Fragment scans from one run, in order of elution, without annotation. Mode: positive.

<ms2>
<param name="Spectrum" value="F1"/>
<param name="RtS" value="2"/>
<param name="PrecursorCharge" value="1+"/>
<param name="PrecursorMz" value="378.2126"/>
<Mz>361.1500 360.1616 343.2900 248.1849 156.9886 141.1244 115.0629 101.1035 99.0881 97.0864</Mz>
<rel>100 76 28 36 53 23 27 23 54 34</rel>
</ms2>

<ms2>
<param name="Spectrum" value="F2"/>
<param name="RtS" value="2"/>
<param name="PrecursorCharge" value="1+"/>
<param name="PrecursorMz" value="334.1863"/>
<Mz>317.0724 316.2617 215.1412 171.0409 169.0980 157.1325 123.0960 115.0393 99.0503 97.1276</Mz>
<rel>100 38 16 31 20 20 19 21 22 37</rel>
</ms2>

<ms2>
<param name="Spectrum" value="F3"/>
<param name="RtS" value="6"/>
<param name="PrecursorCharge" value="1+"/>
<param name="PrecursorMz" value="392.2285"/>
<Mz>375.2425 374.2415 357.2878 332.3481 329.2710 157.0908 123.1341 113.1118 99.0696 97.0612</Mz>
<rel>100 48 29 9 10 21 9 23 24 15</rel>
</ms2>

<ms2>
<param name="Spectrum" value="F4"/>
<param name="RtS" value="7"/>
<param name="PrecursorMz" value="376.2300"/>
<Mz>359.1603 358.3995 341.0973 299.2110 246.1887 169.1341 157.0471 123.1381 113.1104 99.0488</Mz>
<rel>100 26 49 8 6 7 55 6 10 35</rel>
</ms2>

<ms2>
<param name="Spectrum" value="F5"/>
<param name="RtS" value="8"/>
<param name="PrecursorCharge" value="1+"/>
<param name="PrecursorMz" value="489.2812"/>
<Mz>480.7941 477.9678 472.2367 471.3016 454.3088 431.1952 429.3320 401.2098 369.2177 359.1679</Mz>
<rel>100 15 84 82 19 12 12 13 18 15</rel>
</ms2>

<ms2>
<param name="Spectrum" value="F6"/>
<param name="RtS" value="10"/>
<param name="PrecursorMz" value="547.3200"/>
<Mz>547.3235 530.3752 529.4605 528.5992 512.4160 503.3650 489.3011 487.1750 459.2551 417.2933</Mz>
<rel>100 39 79 28 29 13 16 26 18 29</rel>
</ms2>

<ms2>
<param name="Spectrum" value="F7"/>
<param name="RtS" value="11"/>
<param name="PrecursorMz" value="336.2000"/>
<Mz>319.2215 318.2381 301.1745 300.2892 290.2608 278.2067 276.1746 222.0993 131.1412 123.1455</Mz>
<rel>46 100 12 7 9 8 7 10 9 7</rel>
</ms2>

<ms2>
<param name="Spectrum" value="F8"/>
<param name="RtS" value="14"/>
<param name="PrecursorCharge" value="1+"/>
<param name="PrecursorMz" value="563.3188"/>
<Mz>546.3653 545.3802 544.6113 528.4329 505.3781 503.1289 465.1143 449.2620 433.2439 245.1290</Mz>
<rel>59 100 25 25 23 51 25 19 32 20</rel>
</ms2>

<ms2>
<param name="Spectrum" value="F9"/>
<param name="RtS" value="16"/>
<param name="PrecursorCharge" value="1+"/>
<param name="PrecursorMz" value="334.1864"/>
<Mz>317.2261 316.2234 171.0760 169.2163 157.1152 149.1116 113.0697 101.1295 99.0425 97.0545</Mz>
<rel>100 44 37 26 23 29 28 35 25 34</rel>
</ms2>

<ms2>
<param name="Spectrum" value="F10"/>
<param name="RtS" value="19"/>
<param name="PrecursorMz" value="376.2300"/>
<Mz>376.2283 359.1349 358.2495 341.1465 169.0266 157.0493 123.0827 113.1425 99.0093 97.0849</Mz>
<rel>13 100 18 32 6 44 7 6 29 8</rel>
</ms2>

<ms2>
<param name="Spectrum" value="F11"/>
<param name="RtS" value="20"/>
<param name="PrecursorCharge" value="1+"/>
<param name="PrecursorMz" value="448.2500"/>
<Mz>448.2494 431.2102 430.3071 413.1631 371.2634 318.1893 169.0585 157.0483 115.1205 99.0809</Mz>
<rel>28 100 23 38 13 26 23 15 16 14</rel>
</ms2>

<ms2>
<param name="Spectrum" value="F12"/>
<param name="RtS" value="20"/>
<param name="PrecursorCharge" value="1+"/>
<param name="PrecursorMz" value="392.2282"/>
<Mz>375.1587 374.1760 357.1792 329.0962 171.0331 157.0758 114.9354 113.0811 99.0497 97.0578</Mz>
<rel>100 62 32 12 10 26 17 21 30 16</rel>
</ms2>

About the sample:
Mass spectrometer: LTQ Velos ETD
Sample: method: LC-MS/MS lipidomics positive mode; run type: pooled QC
Title: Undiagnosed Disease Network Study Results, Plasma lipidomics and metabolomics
